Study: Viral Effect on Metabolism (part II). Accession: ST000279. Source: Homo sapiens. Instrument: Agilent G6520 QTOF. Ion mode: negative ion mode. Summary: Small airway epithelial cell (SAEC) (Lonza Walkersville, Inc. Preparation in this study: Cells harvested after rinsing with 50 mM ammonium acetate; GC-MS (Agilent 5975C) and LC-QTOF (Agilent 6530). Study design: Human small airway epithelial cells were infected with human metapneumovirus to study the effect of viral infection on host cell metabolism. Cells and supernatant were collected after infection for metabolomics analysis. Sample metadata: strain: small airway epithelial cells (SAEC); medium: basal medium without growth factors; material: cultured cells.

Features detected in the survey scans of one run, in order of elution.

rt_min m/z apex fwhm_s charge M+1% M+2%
6.09 433.293 2.4e3 17 - - -
6.11 261.127 1.6e3 67 - - -
6.12 115.076 3.0e3 129 - - -
6.12 826.500 1.6e3 26 - - -
6.12 341.113 1.6e3 4 - - -
6.12 176.930 1.6e3 112 - - -
6.14 300.113 2.0e3 65 - - -
6.16 272.073 1.6e3 33 - - -
6.17 116.963 4.5e3 111 - - -
6.17 269.045 3.6e3 82 - - -
6.17 791.551 2.2e3 31 - - -
6.17 301.080 1.8e3 24 - - -
6.17 191.994 1.6e3 18 - - -
6.19 61.989 4.8e3 55 - - -
6.19 202.053 4.7e3 54 - - -
6.19 297.152 2.2e3 95 - - -
6.19 315.252 1.7e3 82 - - -
6.21 122.968 3.3e3 83 - - -
6.22 265.031 2.2e3 21 - - -
6.22 156.953 2.1e3 22 - - -
6.22 137.028 2.0e3 64 - - -
6.22 397.133 1.6e3 9 - - -
6.24 774.557 1.8e3 22 - - -
6.24 844.947 1.8e3 252 - - -
6.24 365.254 1.6e3 13 - - -
6.26 194.987 1.9e3 53 - - -
6.27 188.940 4.4e3 31 - - -
6.27 339.035 2.0e3 16 - - -
6.31 291.098 2.0e3 6 - - -
6.31 415.153 1.6e3 30 - - -
6.34 230.987 4.5e3 151 - - -
6.34 234.048 1.6e3 9 - - -
6.37 262.072 2.3e3 48 - - -
6.37 291.103 1.8e3 8 - - -
6.39 785.515 3.9e3 33 - - -
6.39 746.530 3.3e3 35 - - -
6.39 365.095 2.4e3 7 - - -
6.41 223.017 2.5e3 34 - - -
6.41 339.194 1.8e3 39 - - -
6.41 504.230 1.7e3 42 - - -
6.42 312.999 1.7e3 24 - - -
6.42 279.126 1.6e3 28 - - -
6.44 295.179 3.0e3 78 - - -
6.46 268.080 1.9e3 33 - - -
6.46 222.035 1.6e3 45 - - -
6.47 956.593 2.3e3 25 - - -
6.47 344.985 1.8e3 33 - - -
6.49 330.115 2.1e3 16 - - -
6.49 359.071 1.9e3 35 - - -
6.51 978.574 2.2e3 29 - - -
6.51 954.579 1.7e3 20 - - -
6.51 322.212 1.6e3 131 - - -
6.51 430.985 1.6e3 6 - - -
6.52 780.477 2.3e3 38 1 72 -
6.52 747.533 1.8e3 32 - - -
6.56 397.072 2.3e3 12 - - -
6.56 547.158 1.9e3 12 - - -
6.56 951.549 1.9e3 28 - - -
6.57 763.520 1.8e3 33 - - -
6.59 435.121 3.4e3 34 - - -
6.59 976.562 1.8e3 24 - - -
6.61 928.562 4.0e3 26 1 55 22
6.61 950.545 3.4e3 27 - - -
6.61 430.979 1.8e3 18 - - -
6.62 309.074 2.0e3 19 - - -
6.62 426.153 1.7e3 58 - - -
6.64 269.240 1.9e3 9 - - -
6.64 359.133 1.8e3 36 - - -
6.64 275.101 1.8e3 7 - - -
6.64 756.471 1.7e3 38 - - -
6.66 541.107 3.4e3 85 - - -
6.66 331.083 1.9e3 8 - - -
6.66 265.023 1.6e3 16 - - -
6.67 365.261 1.6e3 6 - - -
6.69 687.170 2.2e3 45 - - -
6.69 707.173 2.1e3 40 - - -
6.69 926.547 1.8e3 23 - - -
6.69 833.239 1.6e3 25 - - -
6.71 650.218 3.3e3 35 1 29 -
6.71 384.143 3.3e3 96 - - -
6.71 665.188 2.9e3 29 - - -
6.71 449.129 2.4e3 61 - - -
6.71 117.058 2.3e3 109 - - -
6.71 985.316 2.0e3 23 - - -
6.72 718.500 3.0e3 31 1 50 -
6.72 291.119 2.0e3 14 - - -
6.72 455.181 2.0e3 55 - - -
6.74 817.266 4.4e3 29 1 36 -
6.74 373.058 4.3e3 91 - - -
6.74 948.531 1.6e3 26 - - -
6.76 433.198 2.1e3 88 - - -
6.77 265.029 1.8e3 9 - - -
6.79 519.118 3.9e3 51 - - -
6.79 348.120 2.8e3 50 - - -
6.79 709.159 1.9e3 78 - - -
6.81 539.122 3.9e3 51 - - -
6.82 498.225 1.5e3 28 - - -
6.84 319.169 1.9e3 54 - - -
6.86 509.205 2.7e3 91 - - -
6.86 734.489 2.0e3 29 - - -
6.87 504.147 4.2e3 91 - - -
6.87 205.019 3.7e3 38 - - -
6.87 839.247 3.1e3 88 - - -
6.87 319.027 2.7e3 29 - - -
6.89 358.131 4.8e3 97 - - -
6.89 754.457 2.1e3 32 - - -
6.91 180.994 3.5e3 19 - - -
6.91 324.078 1.6e3 32 - - -
6.91 1007.297 1.6e3 87 - - -
6.91 229.049 1.6e3 12 - - -
6.92 417.097 2.1e3 22 - - -
6.92 124.008 2.1e3 76 - - -
6.92 262.072 2.0e3 48 - - -
6.94 74.025 3.6e3 76 - - -
6.94 275.104 2.3e3 50 - - -
6.94 181.070 2.0e3 21 - - -
6.94 563.097 1.9e3 5 - - -
6.96 375.120 5.1e3 103 1 26 -
6.96 223.021 2.1e3 8 - - -
6.97 308.084 2.1e3 27 - - -
6.97 291.114 2.1e3 19 - - -
6.97 413.045 1.6e3 26 - - -
6.99 265.024 1.8e3 11 - - -
6.99 339.195 1.6e3 20 - - -
7.01 561.105 1.9e3 64 - - -
7.06 264.056 3.2e3 55 - - -
7.07 295.176 2.0e3 18 - - -
7.09 401.096 3.4e3 110 - - -
7.09 255.026 1.9e3 44 - - -
7.09 563.093 1.7e3 18 - - -
7.09 242.175 1.6e3 25 - - -
7.11 341.010 3.0e3 85 - - -
7.12 156.028 3.7e3 36 - - -
7.12 362.990 1.6e3 55 - - -
7.14 295.179 2.3e3 22 - - -
7.16 255.105 1.7e3 15 - - -
7.16 194.940 1.6e3 91 - - -
7.17 430.982 1.8e3 36 - - -
7.19 205.017 3.1e3 27 - - -
7.21 569.147 2.2e3 81 - - -
7.21 288.982 1.9e3 64 - - -
7.21 254.075 1.6e3 12 - - -
7.21 305.024 1.6e3 18 - - -
7.21 230.041 1.6e3 49 - - -
7.22 287.100 3.0e3 132 - - -
7.22 269.245 2.2e3 104 - - -
7.26 267.083 2.3e3 22 - - -
7.26 242.176 1.6e3 28 - - -
7.29 205.050 2.9e3 64 - - -
7.29 398.076 1.6e3 17 - - -
7.31 330.115 3.4e3 51 - - -
7.32 337.233 2.7e3 157 - - -
7.32 411.087 1.9e3 40 - - -
7.34 291.106 2.0e3 23 - - -
7.36 180.998 4.1e3 17 - - -
7.36 415.111 2.2e3 64 - - -
7.36 672.199 2.1e3 90 - - -
7.41 385.128 1.7e3 10 - - -
7.42 295.177 2.0e3 38 - - -
7.42 455.179 1.6e3 17 - - -
7.44 430.978 1.8e3 39 - - -
7.44 174.059 1.7e3 80 - - -
7.44 387.031 1.6e3 23 - - -
7.46 445.059 2.0e3 36 - - -
7.49 358.080 4.1e3 71 - - -
7.49 140.033 1.6e3 69 - - -
7.52 308.084 2.7e3 61 - - -
7.52 150.018 2.3e3 78 - - -
7.54 363.138 2.3e3 91 - - -
7.54 265.021 1.8e3 15 - - -
7.56 188.939 3.2e3 84 - - -
7.57 531.186 2.0e3 77 - - -
7.57 267.083 1.8e3 16 - - -
7.61 345.004 2.4e3 9 - - -
7.61 195.082 2.2e3 23 - - -
7.64 631.090 4.1e3 60 - - -
7.64 396.118 2.0e3 44 - - -
7.66 394.986 2.8e3 22 - - -
7.66 275.104 2.2e3 47 - - -
7.66 129.090 1.6e3 76 - - -
7.71 569.006 2.7e3 60 - - -
7.71 411.084 2.3e3 32 - - -
7.71 261.059 2.1e3 28 - - -
7.71 365.263 1.8e3 62 - - -
7.71 297.150 1.7e3 31 - - -
7.72 378.972 4.0e3 70 - - -
7.72 945.211 2.5e3 61 - - -
7.72 255.104 2.3e3 16 - - -
7.72 449.124 1.7e3 34 - - -
7.74 313.000 4.9e3 76 - - -
7.74 214.048 3.5e3 35 - - -
7.74 355.011 3.3e3 48 - - -
7.74 200.054 2.6e3 57 - - -
7.74 137.034 2.5e3 82 - - -
7.74 291.109 1.9e3 7 - - -
7.74 454.151 1.9e3 42 - - -
7.76 121.030 4.1e3 109 - - -
7.76 316.051 2.0e3 20 - - -
7.76 548.116 1.9e3 29 - - -
7.76 556.110 1.9e3 23 - - -
7.76 563.138 1.8e3 7 - - -
7.77 503.032 4.3e3 64 - - -
7.77 229.058 2.0e3 8 - - -
7.79 258.048 3.0e3 32 - - -
7.79 967.186 2.7e3 62 - - -
7.79 341.008 2.3e3 18 - - -
7.79 126.017 1.6e3 52 - - -
7.81 418.965 2.2e3 58 - - -
7.81 319.028 2.2e3 73 - - -
7.82 777.160 4.0e3 60 - - -
7.82 366.080 3.8e3 45 - - -
7.82 286.976 1.6e3 21 - - -
7.84 440.135 2.3e3 34 - - -
7.84 321.077 1.7e3 32 - - -
7.84 190.055 1.6e3 109 - - -
7.86 144.996 5.1e3 35 - - -
7.86 923.229 2.1e3 78 - - -
7.86 484.102 1.7e3 31 - - -
7.87 490.163 4.0e3 38 - - -
7.87 799.141 3.4e3 56 - - -
7.87 339.050 2.7e3 47 - - -
7.87 519.013 1.8e3 46 - - -
7.89 411.086 2.1e3 20 - - -
7.89 316.105 2.0e3 35 - - -
7.89 563.161 2.0e3 7 - - -
7.89 989.177 1.9e3 42 - - -
7.89 693.065 1.7e3 51 - - -
7.89 694.180 1.7e3 71 - - -
7.89 267.085 1.7e3 7 - - -
7.89 587.111 1.6e3 11 - - -
7.91 323.112 4.4e3 36 - - -
7.91 653.073 4.0e3 54 - - -
7.91 477.118 3.7e3 39 - - -
7.91 512.144 3.4e3 34 - - -
7.91 462.117 2.1e3 39 - - -
7.91 310.072 2.1e3 46 - - -
7.91 229.051 2.0e3 58 - - -
7.91 680.195 1.7e3 33 - - -
7.91 251.073 1.6e3 28 - - -
7.92 299.097 4.2e3 29 - - -
7.92 439.078 3.5e3 41 - - -
7.92 319.030 1.9e3 10 - - -
7.92 759.039 1.7e3 48 - - -
7.92 464.045 1.7e3 53 - - -
7.92 222.037 1.6e3 21 - - -
7.94 273.083 2.6e3 35 - - -
7.94 534.130 2.3e3 32 - - -
7.94 821.125 2.3e3 44 - - -
7.94 556.107 1.6e3 15 - - -
7.96 413.052 4.9e3 54 1 28 -
7.96 291.102 1.9e3 15 - - -
7.96 563.141 1.7e3 8 - - -
7.97 315.116 4.6e3 103 - - -
7.97 294.068 3.0e3 44 - - -
7.97 310.076 2.3e3 13 - - -
7.97 495.050 1.6e3 31 - - -
7.97 113.033 1.6e3 24 - - -
7.99 405.070 3.0e3 83 - - -
7.99 341.015 2.2e3 17 - - -
7.99 517.158 2.0e3 19 - - -
7.99 469.090 1.9e3 12 - - -
7.99 406.072 1.9e3 47 - - -
7.99 548.130 1.8e3 9 - - -
7.99 497.034 1.6e3 50 - - -
8.01 419.086 3.8e3 26 - - -
8.01 104.035 2.4e3 39 - - -
8.01 415.105 1.8e3 18 - - -
8.02 387.039 2.8e3 22 - - -
8.02 339.059 2.5e3 8 - - -
8.02 316.054 2.0e3 15 - - -
8.02 549.176 1.9e3 21 - - -
8.04 301.094 3.8e3 36 - - -
8.04 373.062 3.2e3 23 - - -
8.04 499.102 2.8e3 38 - - -
8.04 425.118 2.8e3 18 - - -
8.04 447.105 2.1e3 22 - - -
8.06 387.046 2.8e3 8 - - -
8.06 569.001 2.4e3 8 - - -
8.06 473.070 2.2e3 42 - - -
8.06 559.120 1.7e3 22 - - -
8.06 418.094 1.7e3 23 - - -
8.06 534.142 1.6e3 8 - - -
8.07 535.164 2.5e3 41 - - -
8.07 301.039 2.5e3 22 - - -
8.07 421.081 2.0e3 19 - - -
8.07 213.052 1.8e3 47 - - -
8.09 279.056 3.9e3 22 - - -
8.09 345.090 3.0e3 85 - - -
8.09 287.097 2.6e3 19 - - -
8.09 332.050 1.6e3 39 - - -
8.11 258.054 3.6e3 26 - - -
8.11 561.102 3.1e3 19 - - -
8.11 583.086 2.5e3 23 - - -
8.11 444.978 2.3e3 18 - - -
8.11 437.014 2.1e3 48 - - -
8.11 275.101 1.6e3 44 - - -
8.11 258.989 1.6e3 11 - - -
8.11 667.066 1.6e3 11 - - -
8.12 455.029 2.6e3 11 - - -
8.12 115.025 1.7e3 47 - - -
8.14 415.033 3.8e3 19 - - -
8.14 332.970 1.7e3 6 - - -
8.16 521.000 2.3e3 14 - - -
8.16 214.043 2.3e3 8 - - -
8.16 370.960 2.2e3 18 - - -
8.16 287.085 2.0e3 8 - - -
8.16 327.017 1.6e3 80 - - -
8.17 204.024 2.2e3 22 - - -
8.17 417.031 2.1e3 17 - - -
8.17 216.046 2.1e3 36 - - -
8.17 347.009 1.9e3 21 - - -
8.17 881.026 1.8e3 53 - - -
8.17 365.261 1.7e3 16 - - -
8.17 940.002 1.7e3 48 - - -
8.17 315.037 1.6e3 7 - - -
8.19 328.983 3.9e3 68 - - -
8.19 226.999 2.7e3 17 - - -
8.19 129.051 2.1e3 22 - - -
8.19 316.057 2.1e3 17 - - -
8.19 472.992 1.8e3 13 - - -
8.21 280.983 5.0e3 196 - - -
8.21 307.006 3.0e3 22 - - -
8.21 394.983 2.8e3 19 - - -
8.21 195.085 2.7e3 15 - - -
8.21 193.008 2.5e3 44 - - -
8.21 451.010 2.4e3 18 - - -
8.21 216.048 2.0e3 12 - - -
8.22 339.044 3.3e3 36 - - -
8.22 429.027 3.2e3 16 - - -
8.22 201.036 2.5e3 32 - - -
8.22 388.928 2.3e3 20 - - -
8.22 260.979 2.2e3 21 - - -
8.22 352.858 2.0e3 32 - - -
8.22 389.009 2.0e3 15 - - -
8.22 322.956 1.9e3 12 - - -
8.22 388.131 1.7e3 29 - - -
8.24 221.028 4.1e3 37 - - -
8.24 359.001 2.0e3 8 - - -
8.24 275.037 2.0e3 14 - - -
8.24 266.075 1.9e3 29 - - -
8.24 329.077 1.7e3 16 - - -
8.24 340.921 1.6e3 18 - - -
8.26 148.981 2.5e3 30 - - -
8.26 286.973 2.0e3 19 - - -
8.26 204.970 1.9e3 69 - - -
8.26 340.049 1.8e3 36 - - -
8.26 315.031 1.6e3 16 - - -
8.26 178.056 1.6e3 69 - - -
8.27 265.015 3.3e3 7 - - -
8.29 345.004 3.4e3 21 - - -
8.29 282.962 2.7e3 20 - - -
8.29 198.966 2.6e3 93 - - -
8.29 254.960 2.1e3 86 - - -
8.29 171.099 2.0e3 31 - - -
8.29 194.987 1.9e3 82 - - -
8.29 276.049 1.8e3 45 - - -
8.31 236.064 4.3e3 74 - - -
8.31 214.035 2.7e3 28 - - -
8.31 250.043 1.9e3 13 - - -
8.31 188.045 1.8e3 39 - - -
8.31 318.938 1.6e3 10 - - -
8.31 368.978 1.6e3 63 - - -
8.32 274.051 3.8e3 45 - - -
8.32 234.003 2.6e3 30 - - -
8.32 174.106 2.0e3 74 - - -
8.32 284.959 1.9e3 15 - - -
8.32 258.987 1.9e3 29 - - -
8.32 386.940 1.8e3 16 - - -
8.32 202.053 1.7e3 31 - - -
8.32 413.049 1.6e3 14 - - -
8.34 231.061 4.0e3 41 - - -
8.34 233.049 3.3e3 17 - - -
8.34 152.939 3.1e3 26 - - -
8.34 394.980 2.8e3 22 - - -
8.34 304.938 2.0e3 28 - - -
8.36 94.925 4.1e3 30 - - -
8.36 233.002 3.6e3 36 - - -
8.36 258.050 3.2e3 30 - - -
8.36 380.974 2.3e3 25 - - -
8.36 405.065 2.0e3 21 - - -
8.37 142.020 4.8e3 76 - - -
8.37 387.040 2.4e3 15 - - -
8.37 444.974 2.2e3 24 - - -
8.37 198.892 2.2e3 18 - - -
8.37 256.851 1.8e3 22 - - -
8.39 118.970 3.1e3 36 - - -
8.39 362.979 1.7e3 24 - - -
8.39 485.082 1.6e3 17 - - -
8.41 161.994 3.0e3 38 - - -
8.41 258.848 1.8e3 17 - - -
8.41 744.955 1.7e3 60 - - -
8.42 222.936 2.3e3 29 - - -
8.42 129.055 1.6e3 16 - - -
8.42 521.056 1.6e3 14 - - -
8.44 255.107 3.9e3 63 - - -
8.44 199.169 1.8e3 8 - - -
8.46 405.140 4.3e3 30 - - -
8.46 297.146 2.1e3 4 - - -
8.46 435.121 1.8e3 8 - - -
8.47 419.083 3.1e3 17 - - -
